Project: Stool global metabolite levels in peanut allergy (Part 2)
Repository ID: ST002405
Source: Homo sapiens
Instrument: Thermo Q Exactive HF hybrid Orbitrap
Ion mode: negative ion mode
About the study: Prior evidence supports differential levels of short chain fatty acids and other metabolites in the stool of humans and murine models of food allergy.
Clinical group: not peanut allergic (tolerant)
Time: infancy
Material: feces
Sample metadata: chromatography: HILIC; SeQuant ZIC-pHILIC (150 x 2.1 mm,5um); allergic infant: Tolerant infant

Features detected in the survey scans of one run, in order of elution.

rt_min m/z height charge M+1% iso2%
10.48 285.1090 4.2e4 - - -
10.48 115.0391 4.0e4 - - -
10.48 244.0672 4.0e4 - - -
10.48 88.0395 3.8e4 - - -
10.48 135.0445 3.5e4 - - -
10.48 209.0451 3.4e4 - - -
10.48 96.9763 3.4e4 - - -
10.50 176.0559 2.0e5 - - -
10.50 203.0920 1.2e5 1 13 -
10.50 191.0192 8.8e4 - - -
10.50 174.0766 6.8e4 - - -
10.50 234.0438 6.7e4 - - -
10.50 364.0491 6.5e4 - - -
10.50 492.1832 4.5e4 1 21 -
10.50 191.0667 4.2e4 - - -
10.50 79.0283 3.4e4 - - -
10.52 115.0028 1.7e5 - - -
10.54 287.0771 4.2e4 - - -
10.54 103.0391 3.8e4 - - -
10.56 128.0344 6.2e4 - - -
10.58 174.0402 6.3e4 - - -
10.58 179.0119 5.0e4 - - -
10.58 366.0460 5.0e4 - - -
10.61 180.0589 2.4e5 - - -
10.61 187.0607 2.4e5 1 9 -
10.61 272.0623 1.3e5 - - -
10.61 401.0722 1.0e5 1 20 -
10.61 389.1301 8.2e4 - - -
10.63 303.0622 1.4e5 1 18 -
10.63 154.0269 1.2e5 - - -
10.63 349.1437 7.3e4 1 20 -
10.63 179.0130 4.8e4 - - -
10.63 166.9568 4.6e4 - - -
10.63 94.9631 4.3e4 - - -
10.63 233.1026 4.1e4 - - -
10.63 117.0185 4.1e4 - - -
10.63 89.0084 3.6e4 - - -
10.65 201.1239 7.5e4 - - -
10.65 258.1457 7.5e4 - - -
10.65 252.0511 4.7e4 - - -
10.65 92.0205 4.5e4 - - -
10.65 179.0996 4.4e4 - - -
10.65 386.0941 4.2e4 - - -
10.65 262.0932 3.8e4 - - -
10.65 156.9424 3.8e4 - - -
10.67 203.1031 8.9e4 - - -
10.67 281.0878 7.8e4 - - -
10.67 172.0608 5.1e4 - - -
10.67 318.0653 4.4e4 - - -
10.69 172.0611 6.2e4 - - -
10.69 345.1033 5.0e4 - - -
10.69 327.1305 4.0e4 - - -
10.69 158.0451 3.4e4 - - -
10.72 148.0430 6.0e4 - - -
10.72 201.0403 4.9e4 - - -
10.72 103.9978 4.9e4 - - -
10.72 369.0283 4.3e4 - - -
10.72 90.0266 4.1e4 - - -
10.72 159.0293 3.9e4 - - -
10.74 230.0125 1.8e5 - - -
10.74 272.0775 8.1e4 - - -
10.74 111.0190 7.4e4 - - -
10.74 377.1198 4.0e4 - - -
10.74 133.0862 4.0e4 - - -
10.76 300.0573 6.7e4 - - -
10.76 153.0184 5.0e4 - - -
10.76 147.0294 4.9e4 - - -
10.76 337.0776 4.6e4 - - -
10.78 451.1677 8.5e4 - - -
10.78 144.0659 6.0e4 - - -
10.78 192.9863 5.0e4 - - -
10.78 577.2838 3.8e4 - - -
10.80 255.0719 9.3e4 - - -
10.80 355.1243 7.7e4 - - -
10.80 147.0291 5.1e4 - - -
10.80 373.0983 3.7e4 - - -
10.83 101.0597 2.6e5 - - -
10.83 231.0983 2.0e5 1 11 -
10.83 281.0269 5.9e4 - - -
10.83 206.0665 4.4e4 - - -
10.83 250.0931 4.2e4 - - -
10.83 96.9763 3.5e4 - - -
10.83 299.1361 3.4e4 - - -
10.83 93.0003 3.4e4 - - -
10.85 237.0612 2.1e5 - - -
10.85 464.1882 1.9e5 1 22 -
10.85 181.0283 9.0e4 - - -
10.85 248.1137 8.4e4 - - -
10.85 381.0846 5.3e4 - - -
10.85 200.0559 5.2e4 - - -
10.85 134.9604 5.1e4 - - -
10.85 312.0949 4.4e4 - - -
10.85 252.0005 3.8e4 - - -
10.85 224.0561 3.5e4 - - -
10.87 123.0605 2.0e5 - - -
10.87 275.1249 1.2e5 - - -
10.87 232.0823 1.1e5 - - -
10.87 207.0328 9.8e4 - - -
10.87 95.9791 7.2e4 - - -
10.87 339.1419 6.3e4 - - -
10.87 254.0667 6.1e4 - - -
10.87 213.0399 5.7e4 - - -
10.87 203.0557 5.7e4 - - -
10.87 196.0609 5.6e4 - - -
10.87 343.0604 5.3e4 - - -
10.87 220.0822 5.3e4 - - -
10.87 231.0505 3.7e4 - - -
10.90 406.2194 1.7e5 1 17 -
10.90 149.0449 9.7e4 - - -
10.90 303.1249 7.8e4 - - -
10.90 201.0069 6.9e4 - - -
10.90 144.0659 5.8e4 - - -
10.90 302.0727 5.6e4 - - -
10.90 218.0778 4.1e4 - - -
10.92 196.0280 2.1e5 - - -
10.92 153.0186 2.0e5 1 6 -
10.92 139.9838 1.5e5 - - -
10.92 259.0127 1.4e5 - - -
10.92 253.0928 1.3e5 - - -
10.92 166.0536 1.3e5 - - -
10.92 91.0389 7.1e4 - - -
10.92 277.0022 6.3e4 - - -
10.92 316.0881 6.2e4 - - -
10.92 118.0266 3.9e4 - - -
10.92 549.2778 3.5e4 - - -
10.95 189.0618 4.1e4 - - -
10.95 245.0664 3.6e4 - - -
10.97 114.0551 4.4e4 - - -
10.97 91.0383 4.3e4 - - -
10.99 414.1627 2.4e5 - - -
10.99 334.1254 2.1e5 1 11 -
10.99 261.0614 1.8e5 1 13 -
10.99 130.0501 1.2e5 - - -
10.99 343.1367 6.5e4 - - -
10.99 90.0266 6.4e4 - - -
10.99 175.0242 5.7e4 - - -
10.99 176.0436 5.0e4 - - -
10.99 206.5773 4.9e4 - - -
10.99 208.0643 4.5e4 - - -
10.99 376.1010 4.4e4 - - -
10.99 99.0441 3.9e4 - - -
11.01 213.0069 1.2e5 - - -
11.01 286.1044 8.1e4 - - -
11.01 102.0549 5.3e4 - - -
11.05 163.0606 2.5e5 - - -
11.05 116.0708 8.6e4 - - -
11.05 189.0623 6.1e4 - - -
11.05 89.0080 5.4e4 - - -
11.05 161.0081 4.8e4 - - -
11.05 252.0180 4.6e4 - - -
11.05 95.9750 4.0e4 - - -
11.08 164.9799 8.8e4 - - -
11.08 303.1192 4.1e4 - - -
11.08 135.0445 3.5e4 - - -
11.10 123.9013 5.2e4 - - -
11.10 202.0827 4.5e4 - - -
11.10 262.0388 4.0e4 - - -
11.12 274.0779 1.5e5 - - -
11.12 534.2779 1.0e5 1 28 -
11.12 531.1251 7.4e4 - - -
11.12 114.0551 5.7e4 - - -
11.12 291.0720 5.7e4 - - -
11.12 329.0810 4.8e4 - - -
11.12 332.0835 4.0e4 - - -
11.12 161.0810 3.7e4 - - -
11.15 187.0606 1.4e5 1 17 -
11.15 177.0221 1.2e5 - - -
11.15 509.0932 6.4e4 1 33 -
11.15 349.2133 6.0e4 - - -
11.15 265.0584 6.0e4 - - -
11.15 164.9811 5.2e4 - - -
11.15 229.0824 4.2e4 - - -
11.15 98.0238 4.1e4 - - -
11.15 131.0454 4.1e4 - - -
11.15 269.1142 3.7e4 - - -
11.15 260.0884 3.6e4 - - -
11.17 305.1353 1.9e5 - - -
11.17 225.0611 1.5e5 1 6 -
11.17 342.1401 1.4e5 - - -
11.17 205.0348 1.3e5 - - -
11.17 163.0241 1.2e5 - - -
11.17 92.0465 7.4e4 - - -
11.17 399.1313 7.3e4 - - -
11.17 111.0190 7.0e4 - - -
11.17 88.0540 6.7e4 - - -
11.17 227.1758 6.2e4 - - -
11.17 89.0382 5.4e4 - - -
11.17 128.0345 5.3e4 - - -
11.17 171.0292 4.8e4 - - -
11.17 272.0622 4.7e4 - - -
11.17 92.0204 4.5e4 - - -
11.17 302.1353 4.4e4 - - -
11.17 94.9959 3.8e4 - - -
11.17 269.0454 3.7e4 - - -
11.17 133.0862 3.6e4 - - -
11.17 232.0279 3.5e4 - - -
11.17 93.0178 3.5e4 - - -
11.19 191.0556 2.5e5 - - -
11.19 189.0763 1.5e5 - - -
11.19 215.0323 1.3e5 - - -
